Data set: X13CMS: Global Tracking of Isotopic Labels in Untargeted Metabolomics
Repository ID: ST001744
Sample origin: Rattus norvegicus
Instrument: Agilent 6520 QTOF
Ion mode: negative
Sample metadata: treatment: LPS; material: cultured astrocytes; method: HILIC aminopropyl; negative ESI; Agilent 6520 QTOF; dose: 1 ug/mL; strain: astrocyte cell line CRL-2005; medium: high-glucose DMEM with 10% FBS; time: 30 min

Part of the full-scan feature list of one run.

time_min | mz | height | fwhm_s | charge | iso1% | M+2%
19.99 | 1116.870 | 4.0e3 | 27 | - | - | -
19.99 | 746.877 | 4.0e3 | 38 | - | - | -
19.99 | 773.943 | 3.8e3 | 31 | - | - | -
19.99 | 1000.951 | 3.6e3 | 29 | - | - | -
19.99 | 691.836 | 3.4e3 | 44 | - | - | -
19.99 | 1060.890 | 2.9e3 | 16 | - | - | -
19.99 | 726.801 | 2.8e3 | 30 | - | - | -
19.99 | 404.934 | 2.5e3 | 48 | - | - | -
19.99 | 922.756 | 2.5e3 | 27 | - | - | -
20.01 | 602.900 | 1.2e4 | 39 | - | - | -
20.01 | 606.895 | 1.2e4 | 42 | 1 | 17 | 42
20.01 | 780.770 | 1.1e4 | 46 | - | - | -
20.01 | 322.930 | 1.0e4 | 62 | - | - | -
20.01 | 380.888 | 9.2e3 | 61 | - | - | -
20.01 | 782.762 | 7.6e3 | 46 | 1 | 28 | -
20.01 | 724.797 | 6.2e3 | 44 | - | - | -
20.01 | 264.971 | 5.8e3 | 54 | - | - | -
20.01 | 998.956 | 4.1e3 | 25 | - | - | -
20.01 | 750.795 | 3.9e3 | 51 | - | - | -
20.01 | 1174.829 | 2.8e3 | 33 | - | - | -
20.01 | 550.933 | 2.7e3 | 47 | - | - | -
20.01 | 109.040 | 2.7e3 | 57 | - | - | -
20.01 | 1118.858 | 2.6e3 | 27 | - | - | -
20.01 | 719.817 | 2.6e3 | 13 | - | - | -
20.01 | 859.887 | 2.6e3 | 26 | - | - | -
20.02 | 664.853 | 1.2e4 | 43 | - | - | -
20.02 | 548.937 | 1.0e4 | 38 | - | - | -
20.02 | 888.865 | 7.9e3 | 34 | 1 | 58 | -
20.02 | 946.825 | 7.5e3 | 38 | - | - | -
20.02 | 1006.779 | 6.7e3 | 41 | 1 | 45 | 80
20.02 | 774.939 | 6.2e3 | 31 | - | - | -
20.02 | 747.880 | 4.2e3 | 33 | - | - | -
20.02 | 777.849 | 4.0e3 | 38 | - | - | -
20.02 | 949.817 | 3.7e3 | 36 | - | - | -
20.02 | 886.878 | 3.5e3 | 18 | - | - | -
20.02 | 748.868 | 3.3e3 | 21 | 1 | 66 | -
20.02 | 752.775 | 2.9e3 | 21 | - | - | -
20.02 | 783.678 | 2.8e3 | 5 | - | - | -
20.04 | 722.811 | 1.2e4 | 46 | - | - | -
20.04 | 778.777 | 9.4e3 | 49 | - | - | -
20.04 | 433.020 | 2.9e3 | 41 | - | - | -
20.06 | 836.741 | 7.9e3 | 55 | - | - | -
20.06 | 781.765 | 4.3e3 | 53 | - | - | -
20.06 | 749.821 | 2.7e3 | 5 | - | - | -
20.07 | 1014.600 | 5.9e3 | 59 | - | - | -
20.07 | 894.710 | 5.0e3 | 17 | - | - | -
20.07 | 897.686 | 2.9e3 | 36 | - | - | -
20.09 | 721.815 | 5.8e3 | 43 | - | - | -
20.09 | 1016.587 | 4.9e3 | 51 | - | - | -
20.09 | 954.650 | 4.1e3 | 55 | 1 | 51 | -
20.09 | 667.768 | 2.7e3 | 47 | - | - | -
20.09 | 695.748 | 2.5e3 | 13 | - | - | -
20.10 | 900.539 | 4.0e3 | 7 | - | - | -
20.10 | 809.752 | 3.2e3 | 38 | - | - | -
20.10 | 958.616 | 3.0e3 | 15 | - | - | -
20.10 | 952.745 | 2.9e3 | 8 | - | - | -
20.12 | 438.846 | 1.4e4 | 63 | - | - | -
20.12 | 840.723 | 8.0e3 | 54 | - | - | -
20.12 | 754.708 | 3.0e3 | 15 | - | - | -
20.12 | 1072.557 | 2.9e3 | 65 | - | - | -
20.12 | 458.886 | 2.7e3 | 17 | - | - | -
20.14 | 896.690 | 6.7e3 | 53 | - | - | -
20.14 | 872.599 | 2.6e3 | 15 | - | - | -
20.14 | 814.656 | 2.5e3 | 45 | - | - | -
20.15 | 215.031 | 1.3e4 | 203 | - | - | -
20.15 | 670.679 | 1.3e4 | 66 | - | - | -
20.15 | 261.052 | 7.7e3 | 180 | - | - | -
20.15 | 1012.607 | 5.6e3 | 56 | - | - | -
20.15 | 900.670 | 3.8e3 | 20 | - | - | -
20.15 | 956.639 | 3.8e3 | 54 | - | - | -
20.15 | 1010.616 | 3.3e3 | 47 | - | - | -
20.15 | 812.667 | 3.0e3 | 13 | - | - | -
20.15 | 1018.536 | 2.7e3 | 4 | - | - | -
20.15 | 263.976 | 2.6e3 | 17 | - | - | -
20.17 | 492.809 | 1.1e4 | 64 | - | - | -
20.17 | 838.729 | 1.1e4 | 53 | - | - | -
20.17 | 556.759 | 8.3e3 | 61 | - | - | -
20.17 | 726.642 | 6.2e3 | 46 | - | - | -
20.17 | 898.680 | 5.8e3 | 55 | - | - | -
20.17 | 608.727 | 4.9e3 | 65 | - | - | -
20.17 | 842.676 | 4.1e3 | 7 | - | - | -
20.17 | 958.598 | 3.1e3 | 10 | - | - | -
20.17 | 695.753 | 2.7e3 | 19 | - | - | -
20.18 | 554.762 | 1.5e4 | 67 | - | - | -
20.18 | 434.851 | 1.3e4 | 67 | - | - | -
20.18 | 614.717 | 8.8e3 | 60 | - | - | -
20.18 | 550.767 | 7.0e3 | 66 | - | - | -
20.18 | 930.567 | 2.8e3 | 62 | - | - | -
20.18 | 901.580 | 2.8e3 | 8 | - | - | -
20.18 | 843.633 | 2.7e3 | 17 | - | - | -
20.18 | 871.627 | 2.7e3 | 39 | - | - | -
20.20 | 610.723 | 1.1e4 | 67 | 1 | 14 | -
20.20 | 498.801 | 6.9e3 | 69 | - | - | -
20.20 | 725.724 | 3.3e3 | 53 | - | - | -
20.20 | 696.741 | 3.1e3 | 49 | - | - | -
20.20 | 813.671 | 3.0e3 | 55 | - | - | -
20.20 | 877.507 | 2.7e3 | 5 | - | - | -
20.20 | 929.576 | 2.5e3 | 8 | - | - | -
20.21 | 552.765 | 1.5e4 | 66 | - | - | -
20.21 | 672.672 | 9.6e3 | 69 | - | - | -
